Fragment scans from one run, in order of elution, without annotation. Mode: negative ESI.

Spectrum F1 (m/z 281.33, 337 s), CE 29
M/Z:
96.95,148.98,168.97,191.23,209.89,224.05,225.08,237.21,251.31,253.02,263.06,264.21,266.03,281.31
rel_int:
0.03,0.04,0.03,0.03,0.06,0.04,0.03,0.03,0.04,0.04,0.77,0.18,0.04,1.00

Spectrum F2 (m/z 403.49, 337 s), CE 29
M/Z:
148.87,313.24,314.31,331.24,332.39,387.40,388.37
rel_int:
0.09,0.77,0.18,0.15,0.05,1.00,0.32

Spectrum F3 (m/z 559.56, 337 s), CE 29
M/Z:
427.34,428.39
rel_int:
1.00,0.37

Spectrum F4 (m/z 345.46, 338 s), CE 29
M/Z:
313.33,314.36,331.36,332.35
rel_int:
1.00,0.23,0.28,0.07

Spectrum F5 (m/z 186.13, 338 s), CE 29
M/Z:
91.08,91.86,92.79,121.97,122.84,123.81,124.93,145.94,146.97,147.92,148.96,165.84,166.99,167.95
rel_int:
0.15,0.25,0.20,0.19,0.14,0.28,0.36,0.16,0.33,0.49,0.15,0.29,1.00,0.48

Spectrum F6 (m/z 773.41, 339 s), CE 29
M/Z:
277.16,513.19,641.69
rel_int:
1.00,0.09,0.12

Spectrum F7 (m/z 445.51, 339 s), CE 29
M/Z:
191.02,295.26,313.24,314.23,331.28,332.21,415.34,416.36,427.46,428.43
rel_int:
0.12,0.05,1.00,0.21,0.18,0.05,0.40,0.13,0.14,0.05

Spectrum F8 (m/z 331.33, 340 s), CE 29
M/Z:
313.26,314.29,331.28
rel_int:
1.00,0.25,0.27

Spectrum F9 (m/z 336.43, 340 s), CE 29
M/Z:
143.05,223.09,237.02,279.87,291.30,292.23,293.88,297.48,304.56,315.36,317.28,318.33,319.39,322.21
rel_int:
0.05,0.08,0.04,0.04,0.17,0.03,0.05,0.04,0.09,0.16,0.55,0.14,1.00,0.03

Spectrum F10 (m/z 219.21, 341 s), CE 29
M/Z:
132.83,133.98,134.89,146.99,148.06,148.88,160.96,162.06,163.02,175.01,176.07,189.94,205.10,219.06
rel_int:
0.33,0.17,0.05,0.06,0.27,0.04,0.08,0.35,0.05,0.03,0.10,0.05,0.05,1.00

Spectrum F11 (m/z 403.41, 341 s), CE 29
M/Z:
148.92,313.26,314.31,331.24,332.39,387.35,388.39
rel_int:
0.11,0.80,0.15,0.17,0.04,1.00,0.31

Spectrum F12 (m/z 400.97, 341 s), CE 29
M/Z:
242.86,269.13,283.28,311.23,329.35,332.55,339.58,356.62,369.41,373.32,382.19,383.41,384.18,385.23
rel_int:
0.23,0.32,0.39,0.98,0.29,0.24,0.43,0.41,0.29,0.28,0.33,1.00,0.47,0.22

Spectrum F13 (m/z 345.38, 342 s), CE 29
M/Z:
313.35,314.35,331.32,332.34
rel_int:
1.00,0.20,0.28,0.08

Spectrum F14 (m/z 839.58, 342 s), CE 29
M/Z:
559.28,560.34,561.30,562.32
rel_int:
1.00,0.27,0.71,0.15

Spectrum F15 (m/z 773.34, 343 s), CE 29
M/Z:
277.18,513.17,641.70
rel_int:
1.00,0.10,0.04

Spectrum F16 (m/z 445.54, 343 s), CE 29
M/Z:
191.03,295.26,313.25,314.31,331.23,332.34,415.36,416.34,427.42,428.49
rel_int:
0.12,0.05,1.00,0.21,0.19,0.05,0.39,0.13,0.14,0.05

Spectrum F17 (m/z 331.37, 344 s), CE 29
M/Z:
313.32,314.30,331.22
rel_int:
1.00,0.25,0.25

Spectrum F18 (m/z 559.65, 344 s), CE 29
M/Z:
427.42,428.42
rel_int:
1.00,0.31

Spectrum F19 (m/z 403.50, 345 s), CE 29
M/Z:
148.84,313.31,314.28,331.22,332.35,387.39,388.33
rel_int:
0.11,0.81,0.17,0.17,0.03,1.00,0.31

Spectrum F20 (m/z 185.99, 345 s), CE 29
M/Z:
90.84,91.91,92.69,115.79,121.94,123.84,124.98,140.86,147.00,147.96,148.93,165.90,167.02,168.02
rel_int:
0.19,0.23,0.20,0.21,0.17,0.34,0.38,0.18,0.42,0.39,0.16,0.47,1.00,0.48

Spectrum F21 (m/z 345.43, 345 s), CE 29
M/Z:
313.32,314.29,331.27,332.27
rel_int:
1.00,0.24,0.30,0.07

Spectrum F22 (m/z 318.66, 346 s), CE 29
M/Z:
285.10,297.51,298.48,299.47,318.54
rel_int:
0.06,0.16,0.85,0.27,1.00

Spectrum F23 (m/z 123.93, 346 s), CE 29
M/Z:
59.67,61.84,79.64,90.75,104.76,106.99,123.86
rel_int:
0.09,0.15,0.17,0.30,0.06,0.01,1.00

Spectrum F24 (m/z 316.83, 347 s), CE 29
M/Z:
153.85,193.08,231.01,231.99,263.05,265.21,271.83,285.25,289.09,296.54,297.48,298.51,303.38,317.04
rel_int:
0.03,0.09,0.33,0.10,0.04,0.04,0.04,0.14,0.05,0.10,1.00,0.05,0.06,0.55

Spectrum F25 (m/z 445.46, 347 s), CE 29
M/Z:
190.95,295.26,313.23,314.26,331.38,332.34,415.39,416.50,427.40,428.44
rel_int:
0.13,0.05,1.00,0.21,0.19,0.04,0.43,0.13,0.16,0.06

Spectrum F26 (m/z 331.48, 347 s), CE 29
M/Z:
313.24,314.22,331.31
rel_int:
1.00,0.24,0.25

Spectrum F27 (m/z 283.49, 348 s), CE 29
M/Z:
239.14,265.26,266.28,283.25
rel_int:
0.03,0.66,0.21,1.00

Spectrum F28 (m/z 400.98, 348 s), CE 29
M/Z:
243.20,283.36,311.33,342.89,356.96,359.33,369.51,372.93,382.38,383.34,384.47,385.29,386.53,400.97
rel_int:
0.20,0.55,0.56,0.16,1.00,0.25,0.25,0.22,0.23,0.65,0.76,0.41,0.23,0.72

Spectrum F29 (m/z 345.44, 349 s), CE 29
M/Z:
313.23,314.29,331.20,332.28
rel_int:
1.00,0.23,0.28,0.07

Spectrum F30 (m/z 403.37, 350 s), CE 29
M/Z:
148.87,313.26,314.32,331.39,332.46,387.27,388.32
rel_int:
0.11,0.81,0.16,0.16,0.04,1.00,0.30

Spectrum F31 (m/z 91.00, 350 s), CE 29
M/Z:
58.96,70.90,88.88,90.76
rel_int:
0.01,0.01,0.02,1.00

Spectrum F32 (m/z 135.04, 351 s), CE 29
M/Z:
71.82,86.80,88.07,89.01,90.61,101.85,102.86,103.94,104.84,106.58,114.77,115.80,116.87,134.82
rel_int:
0.04,0.03,0.06,0.04,0.24,0.03,0.12,0.10,0.03,0.09,0.04,0.08,0.18,1.00

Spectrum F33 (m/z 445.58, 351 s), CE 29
M/Z:
190.98,295.33,313.26,314.29,331.20,332.38,415.38,416.33,427.46,428.52
rel_int:
0.11,0.05,1.00,0.21,0.18,0.05,0.39,0.12,0.14,0.05

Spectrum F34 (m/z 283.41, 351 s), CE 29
M/Z:
265.33,266.31,283.26
rel_int:
1.00,0.25,0.86

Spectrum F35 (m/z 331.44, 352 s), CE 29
M/Z:
313.31,314.25,331.34
rel_int:
1.00,0.23,0.28

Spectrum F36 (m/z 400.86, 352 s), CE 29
M/Z:
279.90,283.17,294.94,311.27,339.58,356.91,357.66,358.83,369.02,381.26,383.33,384.28,397.24,400.84
rel_int:
0.19,0.26,0.09,0.36,0.09,0.28,0.26,0.14,0.26,0.19,1.00,0.17,0.09,0.72

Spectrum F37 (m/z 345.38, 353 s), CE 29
M/Z:
313.36,314.35,331.28,332.42
rel_int:
1.00,0.20,0.29,0.08

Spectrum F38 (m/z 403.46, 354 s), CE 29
M/Z:
148.93,313.28,314.23,331.40,332.37,387.31,388.33
rel_int:
0.10,0.77,0.17,0.15,0.04,1.00,0.30

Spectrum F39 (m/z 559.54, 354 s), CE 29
M/Z:
427.52,428.53
rel_int:
1.00,0.29

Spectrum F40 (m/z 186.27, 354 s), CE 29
M/Z:
90.88,91.78,92.87,115.96,121.89,122.98,124.01,124.95,141.05,146.95,147.90,165.86,166.97,167.96
rel_int:
0.19,0.28,0.24,0.18,0.14,0.22,0.48,0.48,0.17,0.54,0.52,0.35,1.00,0.59

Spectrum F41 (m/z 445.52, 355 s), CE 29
M/Z:
191.01,295.20,313.29,314.34,331.34,332.35,415.37,416.46,427.37,428.43
rel_int:
0.12,0.06,1.00,0.21,0.18,0.05,0.41,0.15,0.15,0.04

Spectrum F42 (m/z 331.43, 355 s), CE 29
M/Z:
313.30,314.23,331.38
rel_int:
1.00,0.23,0.25

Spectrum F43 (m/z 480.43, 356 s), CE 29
M/Z:
408.41,409.47,410.45,421.29,423.30,424.39,425.33,437.28
rel_int:
0.08,1.00,0.19,0.03,0.07,0.71,0.19,0.04

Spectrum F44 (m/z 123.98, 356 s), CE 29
M/Z:
61.79,79.70,90.89,105.00,106.92,123.80
rel_int:
0.28,0.16,0.29,0.01,0.02,1.00

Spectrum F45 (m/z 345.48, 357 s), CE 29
M/Z:
313.17,314.23,331.20,332.27
rel_int:
1.00,0.24,0.28,0.08

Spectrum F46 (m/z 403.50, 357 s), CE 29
M/Z:
148.94,313.26,314.29,331.27,332.37,387.37,388.39
rel_int:
0.11,0.81,0.18,0.17,0.04,1.00,0.31

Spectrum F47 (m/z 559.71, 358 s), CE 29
M/Z:
427.48,428.46
rel_int:
1.00,0.30

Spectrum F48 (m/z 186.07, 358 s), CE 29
M/Z:
91.70,92.73,115.82,121.84,123.00,123.96,125.01,140.92,145.94,146.86,147.89,166.13,166.90,167.93
rel_int:
0.29,0.24,0.27,0.22,0.20,0.38,0.42,0.16,0.20,0.57,0.53,0.57,1.00,0.58

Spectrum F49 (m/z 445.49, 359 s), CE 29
M/Z:
190.99,295.33,313.29,314.26,331.29,332.43,415.43,416.44,427.36,428.45
rel_int:
0.13,0.05,1.00,0.21,0.19,0.04,0.41,0.12,0.15,0.05

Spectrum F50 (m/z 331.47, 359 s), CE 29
M/Z:
313.36,314.36,331.30
rel_int:
1.00,0.22,0.24

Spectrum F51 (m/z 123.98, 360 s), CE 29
M/Z:
61.63,79.39,90.80,91.95,92.97,103.93,104.85,123.77
rel_int:
0.38,0.44,0.34,0.07,0.03,0.01,0.08,1.00

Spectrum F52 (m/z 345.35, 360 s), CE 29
M/Z:
313.31,314.41,331.29,332.32
rel_int:
1.00,0.25,0.29,0.08

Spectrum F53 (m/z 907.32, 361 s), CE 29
M/Z:
277.26,287.18,301.20,305.10,361.11,379.16,397.16,415.26,628.57,629.24,647.33,657.15,675.22
rel_int:
0.26,0.04,0.03,0.04,0.04,0.84,0.57,0.08,0.06,0.82,0.33,1.00,0.36

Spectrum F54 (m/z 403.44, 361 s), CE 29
M/Z:
148.97,313.20,314.31,331.39,332.42,387.38,388.35
rel_int:
0.10,0.77,0.16,0.16,0.04,1.00,0.31

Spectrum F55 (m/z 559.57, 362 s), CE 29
M/Z:
427.43,428.55
rel_int:
1.00,0.31

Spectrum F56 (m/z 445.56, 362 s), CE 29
M/Z:
190.93,295.33,313.34,314.37,331.33,332.42,415.33,416.48,427.42,428.55
rel_int:
0.12,0.05,1.00,0.21,0.20,0.04,0.42,0.13,0.15,0.04

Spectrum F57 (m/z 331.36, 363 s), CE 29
M/Z:
313.35,314.33,331.32
rel_int:
1.00,0.19,0.24

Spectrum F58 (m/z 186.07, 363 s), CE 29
M/Z:
90.81,91.79,115.93,116.94,121.98,122.91,124.00,125.01,141.02,146.87,147.79,166.01,166.99,167.86
rel_int:
0.16,0.21,0.17,0.13,0.15,0.14,0.27,0.29,0.13,0.35,0.46,0.27,1.00,0.40

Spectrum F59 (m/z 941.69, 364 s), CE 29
M/Z:
557.36,558.20,687.75,688.76,880.42,881.55,908.47,909.50,910.44,911.44,912.78,923.90,924.95,941.93
rel_int:
0.35,0.49,0.69,0.47,0.14,0.67,0.16,0.16,0.26,0.16,0.18,1.00,0.83,0.87

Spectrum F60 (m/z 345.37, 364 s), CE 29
M/Z:
313.30,314.34,331.21,332.31
rel_int:
1.00,0.22,0.28,0.08

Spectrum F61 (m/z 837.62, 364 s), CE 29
M/Z:
559.36,560.43
rel_int:
1.00,0.24

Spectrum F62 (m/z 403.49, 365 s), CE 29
M/Z:
148.82,313.31,314.24,331.29,332.28,387.37,388.31
rel_int:
0.11,0.76,0.17,0.16,0.03,1.00,0.28

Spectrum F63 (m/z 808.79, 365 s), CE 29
M/Z:
365.48,646.72,647.70
rel_int:
0.05,1.00,0.39

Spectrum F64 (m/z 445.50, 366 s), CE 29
M/Z:
191.01,295.29,313.31,314.24,331.30,332.32,415.32,416.29,427.43,428.48
rel_int:
0.12,0.06,1.00,0.22,0.19,0.05,0.42,0.13,0.14,0.05

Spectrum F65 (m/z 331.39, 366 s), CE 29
M/Z:
313.40,314.34,331.37
rel_int:
1.00,0.20,0.26

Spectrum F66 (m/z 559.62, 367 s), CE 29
M/Z:
427.42,428.54
rel_int:
1.00,0.31

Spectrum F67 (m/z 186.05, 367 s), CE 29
M/Z:
90.92,91.76,92.91,115.79,122.81,124.03,124.93,140.98,145.80,147.00,147.92,165.88,166.91,167.93
rel_int:
0.20,0.22,0.24,0.18,0.15,0.43,0.30,0.20,0.21,0.45,0.41,0.43,1.00,0.56

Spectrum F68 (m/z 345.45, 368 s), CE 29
M/Z:
313.25,314.24,331.30,332.30
rel_int:
1.00,0.22,0.28,0.08

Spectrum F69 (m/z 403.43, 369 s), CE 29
M/Z:
148.83,313.34,314.30,331.38,332.43,387.37,388.38
rel_int:
0.11,0.80,0.16,0.15,0.04,1.00,0.31

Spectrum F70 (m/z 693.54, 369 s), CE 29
M/Z:
277.15,278.33,279.25,280.29,413.25,415.22,416.39,431.28,432.38,433.29
rel_int:
0.63,0.06,0.76,0.05,0.82,1.00,0.05,0.37,0.04,0.42

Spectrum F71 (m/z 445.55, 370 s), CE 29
M/Z:
191.02,295.26,313.20,314.25,331.17,332.31,415.40,416.39,427.36,428.48
rel_int:
0.12,0.05,1.00,0.20,0.17,0.04,0.38,0.12,0.15,0.05

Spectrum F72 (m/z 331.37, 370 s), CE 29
M/Z:
313.32,314.32,331.25
rel_int:
1.00,0.23,0.26

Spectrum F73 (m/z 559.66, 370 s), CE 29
M/Z:
427.40,428.39
rel_int:
1.00,0.28

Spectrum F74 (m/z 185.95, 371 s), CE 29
M/Z:
90.87,91.88,92.90,115.86,121.85,123.79,124.93,140.94,145.93,146.89,147.98,165.99,166.84,168.01
rel_int:
0.21,0.24,0.22,0.19,0.14,0.31,0.24,0.16,0.16,0.48,0.49,0.55,1.00,0.49

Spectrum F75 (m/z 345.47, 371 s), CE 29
M/Z:
313.31,314.26,331.37,332.42
rel_int:
1.00,0.24,0.30,0.07

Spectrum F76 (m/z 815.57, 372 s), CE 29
M/Z:
537.29,538.34,559.36,560.37
rel_int:
1.00,0.20,0.79,0.17

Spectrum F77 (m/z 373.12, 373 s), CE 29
M/Z:
255.34,329.06,331.26,341.39,342.40,354.33,355.30,356.47,359.39,360.38,373.28
rel_int:
0.04,0.03,0.06,1.00,0.23,0.05,0.09,0.04,0.32,0.09,0.08

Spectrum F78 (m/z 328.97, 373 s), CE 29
M/Z:
167.12,220.16,255.23,284.76,285.42,286.55,293.13,296.17,297.27,310.55,311.28,312.21,313.39,314.43
rel_int:
0.06,0.04,0.10,0.05,0.06,0.05,0.04,0.04,0.05,0.19,1.00,0.30,0.07,0.04

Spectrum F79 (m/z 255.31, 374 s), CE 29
M/Z:
237.18,238.19,255.12
rel_int:
0.09,0.02,1.00

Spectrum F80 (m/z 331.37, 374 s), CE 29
M/Z:
313.21,314.27,331.28
rel_int:
1.00,0.24,0.26

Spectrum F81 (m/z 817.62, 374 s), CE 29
M/Z:
537.38,538.34,539.37,559.30,560.35,561.27,815.53
rel_int:
0.99,0.34,0.13,1.00,0.42,0.14,0.20

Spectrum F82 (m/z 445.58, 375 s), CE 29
M/Z:
191.01,295.28,313.20,314.23,331.32,332.33,415.41,416.44,427.47,428.42
rel_int:
0.13,0.05,1.00,0.22,0.18,0.04,0.41,0.11,0.15,0.04

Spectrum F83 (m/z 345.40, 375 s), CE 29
M/Z:
313.26,314.29,331.17,332.27
rel_int:
1.00,0.22,0.27,0.08

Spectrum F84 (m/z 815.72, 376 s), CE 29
M/Z:
537.45,538.46,559.34,560.36
rel_int:
0.82,0.19,1.00,0.25

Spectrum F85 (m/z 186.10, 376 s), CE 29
M/Z:
90.84,91.92,92.86,121.73,122.89,123.79,124.98,145.86,146.83,148.00,148.85,165.99,166.87,167.88
rel_int:
0.19,0.33,0.27,0.14,0.16,0.40,0.16,0.15,0.51,0.46,0.18,0.50,1.00,0.55

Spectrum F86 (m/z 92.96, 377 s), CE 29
M/Z:
60.09,72.90,73.96,92.84
rel_int:
0.01,0.01,0.01,1.00

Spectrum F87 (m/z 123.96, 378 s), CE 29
M/Z:
59.84,61.70,79.68,80.71,87.73,90.55,91.70,94.89,103.88,104.92,105.92,123.80
rel_int:
0.17,0.95,0.71,0.04,0.04,0.18,0.04,0.05,0.10,0.23,0.04,1.00

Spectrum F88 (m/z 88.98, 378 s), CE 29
M/Z:
87.97,88.81
rel_int:
0.21,1.00

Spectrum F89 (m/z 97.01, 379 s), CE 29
M/Z:
52.68,96.62
rel_int:
0.03,1.00

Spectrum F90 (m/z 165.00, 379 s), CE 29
M/Z:
73.77,74.87,86.83,92.80,100.75,101.75,120.85,132.82,133.98,135.95,136.99,146.76,148.86,164.89
rel_int:
0.24,0.20,0.25,0.38,0.31,0.28,1.00,0.59,0.18,0.38,0.82,0.48,0.76,0.26

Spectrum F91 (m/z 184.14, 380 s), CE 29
M/Z:
88.83,90.77,92.02,120.90,123.85,131.86,132.95,138.93,140.11,140.84,145.92,146.81,164.80,165.88
rel_int:
0.13,0.11,0.14,0.22,0.15,0.14,0.17,0.25,0.20,0.31,0.26,0.23,0.61,1.00

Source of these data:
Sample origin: Nicotiana tabacum
Preparation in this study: Lyophilized leaf (6 mg) extracted in methanol with recovery standards on a MicroLab STAR system; split for LC and GC. LC-MS on Thermo LTQ in positive and negative ion modes.
Strain: White Burley
Method: LC-MS negative ion mode, Thermo LTQ
Material: leaf
Title: M-CMV infected Nicotiana tabacum
Accession: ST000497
